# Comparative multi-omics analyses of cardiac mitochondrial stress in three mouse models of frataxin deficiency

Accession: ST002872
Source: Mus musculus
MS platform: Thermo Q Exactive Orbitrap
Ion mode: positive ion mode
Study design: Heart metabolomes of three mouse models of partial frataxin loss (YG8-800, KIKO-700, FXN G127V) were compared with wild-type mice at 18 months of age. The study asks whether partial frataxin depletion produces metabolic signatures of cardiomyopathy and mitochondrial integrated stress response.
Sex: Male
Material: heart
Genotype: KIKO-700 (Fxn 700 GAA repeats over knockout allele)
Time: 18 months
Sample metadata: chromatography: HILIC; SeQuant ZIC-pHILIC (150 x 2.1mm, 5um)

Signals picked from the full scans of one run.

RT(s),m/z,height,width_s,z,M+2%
908,260.172,5.5e4,20,-,-
908,354.007,2.5e4,16,-,-
909,306.076,1.9e5,15,1,-
909,328.058,6.6e4,15,-,-
912,133.076,2.7e4,14,-,-
916,170.081,2.9e4,321,-,-
916,124.024,2.4e4,249,-,-
917,446.084,7.2e4,15,-,-
918,424.102,2.7e5,15,1,-
920,486.064,1.9e5,18,1,-
920,584.042,2.8e4,18,-,-
921,508.046,6.5e4,16,-,-
921,487.214,4.0e4,19,-,-
925,146.019,2.4e4,62,-,-
929,340.019,2.7e4,15,-,-
929,347.142,2.4e4,20,-,-
931,325.161,1.0e5,20,-,-
931,243.983,3.2e4,60,-,-
935,140.071,4.7e4,355,-,-
935,166.052,4.6e4,46,-,-
935,154.086,3.3e4,354,-,-
935,184.046,3.1e4,218,-,-
935,114.070,2.9e4,53,-,-
938,174.124,3.3e4,27,-,-
939,159.611,7.1e4,30,-,-
940,189.135,8.8e4,20,-,-
940,147.107,5.9e4,8,-,-
940,139.018,4.1e4,255,-,-
942,365.036,2.8e4,30,-,-
942,161.092,2.5e4,295,-,-
943,289.054,1.0e5,24,-,-
943,349.062,2.5e4,24,-,-
944,169.095,3.1e5,24,1,-
944,229.103,7.7e4,26,-,-
944,324.063,3.7e4,20,-,-
944,387.031,3.7e4,27,-,-
944,483.006,2.5e4,31,-,-
944,267.059,2.4e4,18,-,-
946,129.102,1.8e5,35,-,-
946,234.077,1.8e5,168,-,-
946,291.113,7.2e4,24,-,-
946,245.081,4.3e4,23,-,-
946,329.069,4.1e4,23,-,-
946,267.072,3.9e4,26,-,-
947,358.201,2.3e5,16,1,-
947,84.081,1.5e5,31,-,-
947,102.091,1.1e5,38,-,-
947,327.080,7.2e4,26,-,-
947,286.107,5.8e4,23,-,-
947,249.103,4.1e4,20,-,-
947,99.092,3.1e4,35,-,-
947,385.029,2.7e4,23,-,-
948,311.036,5.7e4,28,-,-
948,251.085,4.7e4,27,-,-
948,413.165,4.2e4,16,-,-
948,267.113,2.6e4,22,-,-
948,340.190,2.4e4,16,-,-
950,359.164,2.9e4,16,-,-
950,267.063,2.6e4,26,-,-
950,197.092,2.6e4,298,-,-
951,131.090,1.4e5,20,-,-
951,598.069,5.9e4,16,-,-
951,112.076,4.6e4,356,-,-
951,307.161,2.4e4,22,-,-
951,405.010,2.4e4,15,-,-
951,189.066,2.3e4,285,-,-
954,128.071,1.9e5,145,-,-
955,107.070,3.4e4,333,-,-
955,151.050,3.2e4,167,-,-
955,174.113,3.0e4,345,-,-
955,110.071,2.6e4,295,-,-
958,74.071,1.0e5,90,-,-
958,182.032,7.1e4,277,-,-
963,166.052,5.2e4,46,-,-
969,164.071,6.9e4,373,-,-
969,118.065,2.5e4,296,-,-
969,139.058,2.4e4,217,-,-
970,150.055,1.1e5,355,-,-
970,122.060,5.0e4,350,-,-
970,163.087,3.1e4,329,-,-
973,127.061,3.0e4,27,-,-
974,295.078,1.1e5,24,-,-
974,317.060,1.0e5,24,-,-
974,386.207,7.3e4,24,-,-
974,199.039,4.5e4,247,-,-
974,190.050,3.9e4,268,-,-
974,179.082,3.4e4,339,-,-
975,176.117,2.6e5,24,-,-
975,147.055,5.0e4,353,-,-
975,157.097,4.3e4,361,-,-
975,178.050,3.5e4,339,-,-
975,349.231,3.1e4,19,-,-
975,180.102,3.0e4,323,-,-
975,70.065,2.8e4,35,-,-
975,192.066,2.7e4,265,-,-
975,157.109,2.6e4,27,-,-
977,100.112,7.4e4,380,-,-
977,158.165,4.6e4,120,-,-
977,123.092,3.4e4,348,-,-
977,162.066,2.8e4,295,-,-
978,219.083,2.2e5,23,-,-
978,158.093,2.0e5,23,-,-
978,175.109,6.5e4,22,-,-
978,179.090,4.6e4,23,-,-
978,319.119,3.8e4,22,-,-
978,239.128,3.2e4,349,-,-
978,131.101,2.5e4,17,-,-
979,177.123,5.5e4,27,-,-
979,314.114,3.8e4,22,-,-
979,133.105,3.6e4,358,-,-
979,180.045,3.6e4,197,-,-
979,185.050,3.4e4,114,-,-
979,371.213,3.1e4,15,-,-
979,124.051,2.9e4,297,-,-
979,147.084,2.7e4,264,-,-
979,357.075,2.5e4,19,-,-
979,180.074,2.5e4,15,-,-
979,114.063,2.5e4,38,-,-
981,355.086,6.4e4,23,-,-
981,295.069,3.1e4,24,-,-
981,339.042,2.4e4,19,-,-
982,127.098,2.7e5,28,1,-
982,175.125,8.4e4,23,-,-
983,155.082,8.7e4,352,-,-
983,122.096,7.4e4,380,-,-
983,129.114,3.6e4,30,-,-
983,173.104,3.6e4,26,-,-
983,186.113,2.6e4,324,-,-
985,241.050,2.0e5,252,-,-
985,134.071,5.6e4,347,-,-
985,176.071,3.1e4,324,-,-
985,114.070,2.4e4,49,-,-
986,183.062,4.3e4,252,-,-
989,112.059,2.4e4,198,-,-
990,74.096,3.0e5,383,-,-
990,90.091,1.5e5,376,-,-
990,109.076,6.5e4,350,-,-
994,200.023,8.8e4,247,-,-
994,222.001,4.4e4,166,-,-
994,297.917,2.6e4,88,-,-
996,189.135,5.6e4,27,-,-
996,127.062,3.1e4,65,-,-
1000,185.022,2.5e4,268,-,-
1001,100.039,5.4e4,358,-,-
1001,114.111,2.5e4,283,-,-
1005,456.859,2.9e4,91,-,-
1007,135.055,5.5e4,354,-,-
1011,377.926,2.5e4,95,-,-
1012,156.138,3.9e4,354,-,-
1013,88.076,1.6e5,360,-,-
1013,148.039,2.5e4,295,-,-
1015,293.989,4.4e4,90,-,-
1016,275.978,5.6e4,101,-,-
1016,240.012,4.3e4,101,-,-
1016,156.102,3.6e4,319,-,-
1018,225.072,9.6e4,251,-,-
1018,140.002,9.1e4,270,-,-
1018,298.944,9.0e4,88,-,-
1018,206.028,6.2e4,92,-,-
1018,228.064,3.1e4,193,-,-
1019,198.001,4.1e4,95,-,-
1019,243.983,3.0e4,101,-,-
1020,154.050,6.2e4,362,-,-
1020,264.012,4.5e4,164,-,-
1020,187.038,2.5e4,159,-,-
1022,96.044,1.9e5,288,-,-
1022,168.123,6.8e4,330,-,-
1022,169.097,4.7e4,84,-,-
1023,114.070,2.5e4,25,-,-
1026,220.926,3.6e4,101,-,-
1026,307.019,3.5e4,83,-,-
1026,351.938,2.9e4,87,-,-
1028,87.055,2.4e4,291,-,-
1033,374.904,5.3e4,60,-,-
1033,339.971,4.7e4,88,-,-
1033,454.870,4.5e4,68,-,-
1033,296.926,3.7e4,48,-,-
1034,281.943,2.4e4,63,-,-
1035,211.097,4.2e4,264,-,-
1035,146.060,3.3e4,356,-,-
1039,172.133,2.7e4,296,-,-
1041,164.930,3.5e5,45,-,-
1041,227.061,3.3e5,209,-,-
1041,180.160,1.4e5,370,-,-
1041,247.004,8.0e4,48,-,-
1041,204.045,7.2e4,136,-,-
1041,107.967,4.7e4,45,-,-
1041,284.889,3.1e4,40,-,-
1041,80.948,2.6e4,57,-,-
1041,476.853,2.4e4,65,-,-
1042,222.005,1.3e5,97,-,-
1042,136.040,5.5e4,214,-,-
1042,329.007,4.6e4,46,-,-
1042,186.912,4.2e4,25,-,-
1043,203.223,5.2e4,36,-,-
1045,139.087,7.5e4,361,-,-
1045,147.092,2.9e4,318,-,-
1045,344.985,2.8e4,33,-,-
1046,215.223,1.2e5,114,1,-
1046,110.060,1.1e5,214,-,-
